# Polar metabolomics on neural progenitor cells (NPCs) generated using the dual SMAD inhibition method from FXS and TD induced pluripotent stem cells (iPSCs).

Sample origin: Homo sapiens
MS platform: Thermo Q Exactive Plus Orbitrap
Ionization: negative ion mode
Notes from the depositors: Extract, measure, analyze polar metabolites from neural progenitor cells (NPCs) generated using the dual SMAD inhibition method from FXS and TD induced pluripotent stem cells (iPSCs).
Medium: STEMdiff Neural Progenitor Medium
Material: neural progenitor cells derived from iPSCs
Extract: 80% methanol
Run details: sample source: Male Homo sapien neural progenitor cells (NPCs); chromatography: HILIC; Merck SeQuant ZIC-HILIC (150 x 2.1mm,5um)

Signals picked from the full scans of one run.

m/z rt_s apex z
106.040 21 2.4e7 -
107.035 21 8.5e6 -
83.024 21 6.7e6 -
120.055 21 2.0e6 -
138.066 28 1.3e6 1
91.029 30 4.8e6 -
120.055 30 2.6e6 -
105.045 30 2.3e6 -
136.050 30 2.2e6 -
123.055 30 2.0e6 -
93.008 30 1.5e6 -
108.019 30 1.3e6 -
111.055 30 1.3e6 -
83.024 48 4.6e6 -
106.040 54 2.5e7 -
123.055 54 1.6e6 -
106.040 58 3.4e7 1
120.055 58 3.0e6 -
136.050 58 2.3e6 -
123.055 58 2.2e6 -
89.023 63 2.2e6 1
107.043 69 1.1e6 -
123.055 70 1.5e6 -
166.053 73 1.1e6 -
83.024 82 6.9e6 -
106.040 83 1.9e7 -
107.035 86 7.7e6 -
120.055 86 1.8e6 -
105.045 86 1.7e6 -
123.044 96 2.3e6 -
83.024 99 1.0e7 -
120.055 99 3.4e6 -
105.045 99 3.1e6 -
123.055 99 2.4e6 -
107.043 99 1.9e6 -
105.045 108 2.5e6 -
773.535 109 2.8e6 1
885.551 110 1.3e6 1
786.530 112 2.0e6 1
788.546 112 1.4e6 1
887.566 112 1.3e6 1
861.551 112 1.2e6 1
106.040 115 3.8e7 -
132.056 115 8.6e6 -
145.051 115 8.0e6 -
105.045 115 3.3e6 1
123.055 115 2.8e6 -
90.008 115 1.3e6 -
213.089 115 1.2e6 -
283.264 115 3.5e6 1
742.541 118 2.1e6 1
311.187 118 2.5e6 1
227.201 118 2.4e6 1
374.245 119 3.3e6 1
309.171 120 2.6e6 1
293.176 120 2.4e6 1
89.023 120 2.2e6 -
846.588 120 1.7e6 1
792.541 120 1.6e6 1
818.557 120 1.3e6 1
205.159 122 1.2e6 1
820.572 123 3.3e6 1
106.040 128 3.8e7 -
157.122 128 3.0e6 1
107.035 129 1.7e7 -
100.998 130 2.0e6 -
143.107 133 2.6e6 1
148.051 135 4.1e6 -
107.035 136 2.5e7 1
131.035 136 5.9e6 -
134.035 136 5.8e6 1
120.055 136 5.4e6 1
105.045 136 4.9e6 1
118.040 136 4.8e6 -
130.040 136 4.7e6 -
171.067 136 4.6e6 1
136.050 136 4.6e6 -
121.051 136 4.5e6 1
163.062 136 3.9e6 1
123.055 136 3.8e6 -
159.067 136 3.8e6 -
124.050 136 3.8e6 1
186.078 136 3.5e6 1
147.067 136 3.3e6 -
81.044 136 3.2e6 -
107.024 136 3.1e6 1
189.077 136 2.3e6 1
172.062 136 2.2e6 -
121.040 136 2.2e6 -
90.008 136 2.2e6 -
198.078 136 2.1e6 -
146.071 136 2.0e6 -
111.055 136 2.0e6 -
173.046 136 1.9e6 -
173.082 136 1.9e6 1
187.062 136 1.9e6 -
146.035 136 1.8e6 -
202.073 136 1.7e6 -
160.051 136 1.6e6 -
150.030 136 1.5e6 -
